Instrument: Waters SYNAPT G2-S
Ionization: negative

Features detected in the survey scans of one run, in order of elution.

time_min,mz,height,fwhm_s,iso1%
7.04,429.152,9.5e2,4,-
7.04,302.141,6.3e2,12,-
7.04,413.178,6.0e2,12,-
7.04,376.994,5.1e2,9,-
7.04,323.148,4.5e2,18,-
7.06,178.123,2.2e3,5,-
7.06,301.016,5.2e2,10,-
7.06,365.184,4.6e2,10,-
7.07,238.144,3.2e3,6,-
7.07,250.144,3.1e3,12,-
7.07,533.228,1.5e3,8,30
7.07,183.139,9.6e2,6,-
7.09,957.496,6.9e3,3,53
7.09,380.971,2.9e3,8,21
7.09,308.125,2.0e3,4,-
7.09,417.207,1.1e3,4,-
7.09,387.160,1.0e3,3,-
7.09,547.011,6.2e2,21,-
7.09,304.067,5.1e2,5,-
7.11,365.161,7.3e3,3,-
7.11,549.228,5.4e3,5,-
7.11,253.143,2.6e3,12,28
7.11,470.182,1.5e3,9,32
7.11,441.209,1.3e3,5,-
7.11,262.107,1.3e3,6,-
7.11,619.306,8.9e2,8,51
7.11,294.110,8.3e2,7,-
7.11,325.157,6.9e2,4,-
7.11,481.170,6.4e2,9,-
7.12,295.153,4.3e3,5,19
7.12,195.138,4.2e3,5,-
7.12,429.247,8.0e2,4,-
7.12,263.092,7.5e2,3,-
7.12,397.184,4.5e2,11,-
7.14,270.170,5.1e3,6,-
7.14,331.174,2.6e3,5,-
7.14,309.099,2.2e3,15,-
7.14,268.154,1.7e3,5,-
7.14,313.109,1.3e3,10,32
7.14,298.201,1.2e3,5,-
7.14,116.035,5.2e2,6,-
7.14,338.158,5.1e2,11,-
7.14,400.083,5.0e2,9,-
7.17,1009.488,6.3e3,5,-
7.17,329.231,5.0e3,5,19
7.17,264.123,4.9e3,5,-
7.17,344.151,3.3e3,13,-
7.17,226.144,2.1e3,5,-
7.17,411.199,1.9e3,5,-
7.17,349.036,1.5e3,9,21
7.17,329.104,1.3e3,9,27
7.17,393.153,1.1e3,7,-
7.17,1011.496,1.0e3,5,-
7.17,392.989,9.5e2,9,-
7.17,275.095,8.7e2,26,-
7.17,927.485,7.6e2,7,-
7.17,387.141,7.6e2,8,-
7.17,415.196,6.1e2,9,-
7.19,225.149,2.3e3,4,-
7.19,315.179,1.7e3,3,-
7.19,307.190,1.6e3,7,-
7.19,263.128,1.2e3,8,-
7.19,235.134,4.7e2,5,-
7.19,359.161,4.5e2,7,-
7.20,238.144,3.7e3,4,-
7.20,345.190,1.2e3,5,-
7.20,379.177,8.0e2,3,-
7.20,353.195,8.0e2,7,-
7.20,439.158,7.8e2,6,-
7.20,313.060,4.5e2,34,-
7.22,363.179,5.8e3,21,25
7.22,410.198,1.7e3,3,-
7.22,358.132,9.9e2,9,-
7.22,405.260,8.7e2,5,-
7.22,461.250,6.3e2,4,-
7.22,236.095,5.3e2,15,-
7.22,146.961,4.6e2,10,-
7.22,343.047,4.5e2,19,-
7.22,415.231,4.5e2,7,-
7.22,323.183,4.2e2,7,-
7.24,333.190,3.8e3,4,-
7.24,243.159,2.0e3,3,-
7.24,359.061,1.9e3,8,28
7.24,624.315,1.1e3,6,29
7.24,292.154,6.8e2,3,-
7.24,353.231,5.2e2,6,-
7.24,359.167,5.1e2,4,-
7.26,342.136,4.2e3,20,20
7.26,979.480,3.7e3,6,-
7.26,228.160,2.0e3,6,-
7.26,377.230,9.9e2,5,-
7.27,240.160,2.2e3,5,15
7.27,675.331,4.9e2,4,-
7.27,403.188,4.5e2,5,-
7.29,365.194,3.0e3,8,-
7.29,369.190,2.1e3,8,18
7.29,183.102,1.4e3,9,14
7.29,505.197,4.9e2,7,-
7.31,413.178,6.2e3,5,-
7.31,226.144,5.3e3,8,-
